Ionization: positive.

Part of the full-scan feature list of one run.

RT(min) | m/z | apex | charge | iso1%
3.32 | 283.166 | 4.5e1 | - | -
3.33 | 277.163 | 1.0e2 | - | -
3.34 | 234.092 | 6.1e1 | 1 | 13
3.35 | 909.261 | 1.0e2 | - | -
3.35 | 1040.127 | 9.8e1 | - | -
3.35 | 438.112 | 5.9e1 | - | -
3.35 | 532.061 | 5.4e1 | - | -
3.35 | 436.141 | 4.3e1 | - | -
3.36 | 184.112 | 1.5e2 | - | -
3.36 | 204.122 | 5.1e1 | - | -
3.36 | 996.091 | 4.6e1 | - | -
3.36 | 998.078 | 4.5e1 | - | -
3.36 | 138.127 | 4.4e1 | - | -
3.37 | 498.161 | 1.7e2 | - | -
3.37 | 209.055 | 9.2e1 | - | -
3.37 | 185.119 | 6.7e1 | - | -
3.37 | 371.108 | 6.4e1 | - | -
3.37 | 449.061 | 6.0e1 | - | -
3.37 | 239.048 | 5.0e1 | - | -
3.37 | 950.036 | 4.9e1 | - | -
3.37 | 422.015 | 1.5e2 | - | -
3.37 | 393.066 | 7.9e1 | - | -
3.37 | 189.048 | 3.5e1 | - | -
3.37 | 487.016 | 3.3e1 | - | -
3.38 | 367.089 | 5.5e1 | - | -
3.42 | 353.999 | 7.5e1 | - | -
3.43 | 404.150 | 1.4e2 | - | -
3.43 | 440.035 | 1.3e2 | 1 | 45
3.43 | 139.037 | 6.4e1 | - | -
3.43 | 425.079 | 5.3e1 | - | -
3.46 | 141.958 | 6.9e1 | - | -
3.48 | 381.167 | 3.4e1 | - | -
3.52 | 457.105 | 5.0e1 | - | -
3.53 | 186.958 | 5.6e1 | - | -
3.53 | 386.118 | 3.6e1 | - | -
3.54 | 141.956 | 7.2e1 | - | -
3.55 | 757.217 | 1.3e2 | - | -
3.58 | 611.160 | 3.6e1 | 1 | 33
3.59 | 327.195 | 4.3e1 | - | -
3.61 | 128.950 | 6.2e1 | - | -
3.64 | 141.958 | 7.1e1 | - | -
3.65 | 102.012 | 4.2e1 | - | -
3.66 | 111.018 | 4.1e1 | - | -
3.68 | 219.098 | 4.7e1 | - | -
3.69 | 386.113 | 6.2e1 | - | -
3.73 | 186.955 | 5.9e1 | - | -
3.75 | 440.143 | 1.5e2 | - | -
3.75 | 422.135 | 1.3e2 | 1 | 32
3.75 | 364.117 | 6.8e1 | - | -
3.76 | 158.001 | 1.1e2 | - | -
3.76 | 128.949 | 6.1e1 | - | -
3.77 | 130.007 | 5.7e1 | - | -
3.77 | 154.985 | 3.5e1 | - | -
3.80 | 521.197 | 1.1e2 | - | -
3.82 | 307.172 | 1.1e2 | - | -
3.82 | 174.967 | 5.7e1 | - | -
3.83 | 487.046 | 1.3e2 | 1 | 29
3.83 | 993.256 | 1.1e2 | - | -
3.83 | 414.077 | 1.0e2 | - | -
3.83 | 792.232 | 1.0e2 | - | -
3.83 | 378.017 | 9.8e1 | - | -
3.83 | 811.206 | 9.4e1 | - | -
3.83 | 531.165 | 8.5e1 | - | -
3.83 | 418.169 | 8.4e1 | - | -
3.83 | 599.144 | 7.3e1 | - | -
3.83 | 145.048 | 6.5e1 | - | -
3.83 | 373.113 | 6.3e1 | - | -
3.83 | 994.753 | 5.6e1 | - | -
3.83 | 739.200 | 4.1e1 | - | -
3.84 | 409.104 | 1.6e2 | 1 | 21
3.84 | 773.238 | 1.5e2 | 1 | 45
3.84 | 207.477 | 1.3e2 | - | -
3.84 | 673.113 | 1.2e2 | 1 | 39
3.84 | 797.210 | 1.2e2 | 1 | 39
3.84 | 1059.235 | 9.0e1 | 1 | 51
3.84 | 611.174 | 8.7e1 | - | -
3.84 | 349.066 | 4.8e1 | - | -
3.84 | 1213.281 | 4.6e1 | - | -
3.84 | 163.058 | 4.3e1 | - | -
3.84 | 426.090 | 3.7e1 | - | -
3.85 | 459.049 | 4.5e1 | - | -
3.86 | 233.082 | 3.6e1 | - | -
3.86 | 918.110 | 3.3e1 | - | -
3.87 | 398.112 | 5.0e1 | - | -
3.88 | 452.028 | 1.3e2 | 1 | 36
3.88 | 239.066 | 6.4e1 | - | -
3.88 | 783.222 | 6.1e1 | - | -
3.88 | 879.188 | 6.1e1 | - | -
3.88 | 308.108 | 6.0e1 | - | -
3.88 | 421.096 | 4.7e1 | - | -
3.89 | 319.142 | 1.1e2 | 1 | 22
3.89 | 423.072 | 9.1e1 | - | -
3.89 | 161.079 | 7.1e1 | - | -
3.89 | 382.097 | 6.2e1 | - | -
3.89 | 219.058 | 5.1e1 | - | -
3.90 | 177.076 | 4.5e1 | - | -
3.90 | 887.156 | 3.4e1 | - | -
3.91 | 428.165 | 3.5e1 | - | -
3.91 | 175.114 | 3.4e1 | - | -
3.92 | 355.173 | 1.2e2 | - | -
